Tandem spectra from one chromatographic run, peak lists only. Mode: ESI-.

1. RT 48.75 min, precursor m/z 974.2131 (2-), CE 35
M/Z                   Relative intensity %
===========================================
955.735               100

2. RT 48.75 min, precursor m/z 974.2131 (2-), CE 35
M/Z                   Relative intensity %
===========================================
957.366               29
946.170               11
811.240               23
799.747               19
651.697               11
625.060               100
607.405               16
432.967               21
417.023               31

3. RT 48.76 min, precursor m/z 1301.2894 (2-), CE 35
M/Z                   Relative intensity %
===========================================
1255.854              4
1255.177              2
1211.803              8
1211.138              3
649.880               5
648.741               7
606.161               92
605.175               100
564.176               2
563.215               2
474.225               1
473.117               2

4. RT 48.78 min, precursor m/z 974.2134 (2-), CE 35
M/Z                   Relative intensity %
===========================================
957.408               18
956.219               10
953.673               28
889.162               14
667.659               16
625.361               100
607.312               47
487.723               24

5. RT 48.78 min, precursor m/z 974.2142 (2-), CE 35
M/Z                   Relative intensity %
===========================================
944.552               68
679.283               100
513.254               66

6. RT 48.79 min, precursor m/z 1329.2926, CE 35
M/Z                   Relative intensity %
===========================================
1240.672              51
1167.457              51
805.346               100
635.370               83

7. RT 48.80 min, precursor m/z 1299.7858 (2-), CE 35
M/Z                   Relative intensity %
===========================================
1254.439              2
1211.135              1
1210.437              3
648.960               4
648.352               2
605.123               100
563.189               5
545.150               2
473.209               4

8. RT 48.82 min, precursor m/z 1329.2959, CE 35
M/Z                   Relative intensity %
===========================================
635.329               22
605.114               100

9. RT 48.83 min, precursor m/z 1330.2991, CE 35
M/Z                   Relative intensity %
===========================================
1284.673              2
1240.691              7
1198.646              2
679.077               3
678.398               9
648.708               2
636.404               2
635.193               100
605.273               91
593.328               2
575.287               2
563.065               2
503.317               3

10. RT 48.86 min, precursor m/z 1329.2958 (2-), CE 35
M/Z                   Relative intensity %
===========================================
1311.594              100
1251.177              22
1243.432              15
1195.504              52
1168.271              17

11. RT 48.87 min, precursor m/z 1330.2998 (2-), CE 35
M/Z                   Relative intensity %
===========================================
1283.931              8
1240.700              5
940.196               3
648.919               10
635.220               100
606.169               3
605.295               80
443.508               3

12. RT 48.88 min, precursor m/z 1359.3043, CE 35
M/Z                   Relative intensity %
===========================================
1340.205              58
1167.150              88
1166.050              100
901.329               54

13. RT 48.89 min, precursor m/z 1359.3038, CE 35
M/Z                   Relative intensity %
===========================================
945.763               100

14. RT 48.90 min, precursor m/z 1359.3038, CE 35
M/Z                   Relative intensity %
===========================================
1342.373              10
678.591               3
635.196               100
593.158               7

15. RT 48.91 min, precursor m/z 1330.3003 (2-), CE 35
M/Z                   Relative intensity %
===========================================
1312.089              19
1095.339              21
843.615               100
665.201               22
636.019               29

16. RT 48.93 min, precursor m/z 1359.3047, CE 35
M/Z                   Relative intensity %
===========================================
1338.906              64
991.073               100
841.038               46

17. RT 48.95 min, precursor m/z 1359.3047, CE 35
M/Z                   Relative intensity %
===========================================
1343.449              2
1342.350              5
1316.602              3
971.916               2
788.474               6
680.264               4
678.507               4
637.182               11
636.180               33
635.182               100
504.123               3
398.722               3

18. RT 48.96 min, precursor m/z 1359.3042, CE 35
M/Z                   Relative intensity %
===========================================
1240.410              100
635.295               92

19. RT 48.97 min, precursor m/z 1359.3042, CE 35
M/Z                   Relative intensity %
===========================================
1343.125              2
1315.661              7
1266.323              3
1198.053              3
1059.458              3
972.613               1
679.552               14
678.363               3
637.272               2
636.230               100
635.250               88
594.498               2

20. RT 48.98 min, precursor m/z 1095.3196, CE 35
M/Z                   Relative intensity %
===========================================
1076.371              100
1050.525              63
1034.517              46
919.561               35
918.598               49
675.389               32
661.401               100
397.232               60

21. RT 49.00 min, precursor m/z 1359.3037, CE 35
M/Z                   Relative intensity %
===========================================
1342.933              12
1341.461              8
1315.477              12
1280.101              9
1274.168              5
1241.617              25
756.317               10
679.274               17
637.237               16
636.315               100
635.180               96
575.566               4

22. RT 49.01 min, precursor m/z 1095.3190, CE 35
M/Z                   Relative intensity %
===========================================
919.199               100
653.428               92

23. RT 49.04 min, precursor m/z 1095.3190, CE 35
M/Z                   Relative intensity %
===========================================
677.391               100

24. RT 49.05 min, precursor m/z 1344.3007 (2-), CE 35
M/Z                   Relative intensity %
===========================================
1300.194              100

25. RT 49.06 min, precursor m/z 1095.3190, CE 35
M/Z                   Relative intensity %
===========================================
1074.097              78
1051.927              100
963.039               33
919.364               73
533.527               74

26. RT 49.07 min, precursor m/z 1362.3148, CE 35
M/Z                   Relative intensity %
===========================================
1343.291              67
1342.031              39
1320.265              57
1317.334              29
1200.628              36
1185.919              78
1182.438              100
681.277               22
635.809               32

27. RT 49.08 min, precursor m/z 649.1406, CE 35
M/Z                   Relative intensity %
===========================================
631.454               89
630.796               17
630.126               31
619.299               19
607.263               100
605.268               16
589.255               55
587.061               20
575.621               10
518.534               17
517.468               54
506.401               22
499.274               13
492.089               23
491.281               25
487.333               13
483.322               10
473.248               53
472.063               89
443.223               8
412.265               12
411.316               20
360.851               7
354.335               4
337.150               6
333.100               15
307.378               6
299.897               7
299.293               48
298.685               9
269.178               20
227.168               12

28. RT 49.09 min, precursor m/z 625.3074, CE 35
M/Z                   Relative intensity %
===========================================
607.386               11
581.368               3
563.430               12
449.339               100
431.372               4

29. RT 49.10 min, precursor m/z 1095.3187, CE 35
M/Z                   Relative intensity %
===========================================
1077.824              61
920.343               100
752.182               39
587.994               21
418.202               55

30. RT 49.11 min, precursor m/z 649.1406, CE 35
M/Z                   Relative intensity %
===========================================
634.466               9
631.385               50
630.290               88
615.438               7
607.677               19
607.049               77
605.207               18
590.118               8
588.935               81
587.322               12
561.156               9
527.734               6
525.404               7
517.490               47
492.509               7
491.777               30
486.815               7
485.073               5
473.407               95
472.269               33
467.222               8
465.261               13
431.203               13
427.229               8
415.237               9
340.893               5
333.347               8
315.133               20
313.275               12
299.130               100
283.962               17
269.089               33

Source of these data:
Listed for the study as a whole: Petroselinum crispum, blank sample
Instrument: LTQ-FT (Thermo Fisher Scientific)
Run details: cultivar: Paramount; treatment: greenhouse grown, 15N labeled; organism: Petroselinum crispum; tissue: shoot
Title: LC-MS analysis of parsley
Repository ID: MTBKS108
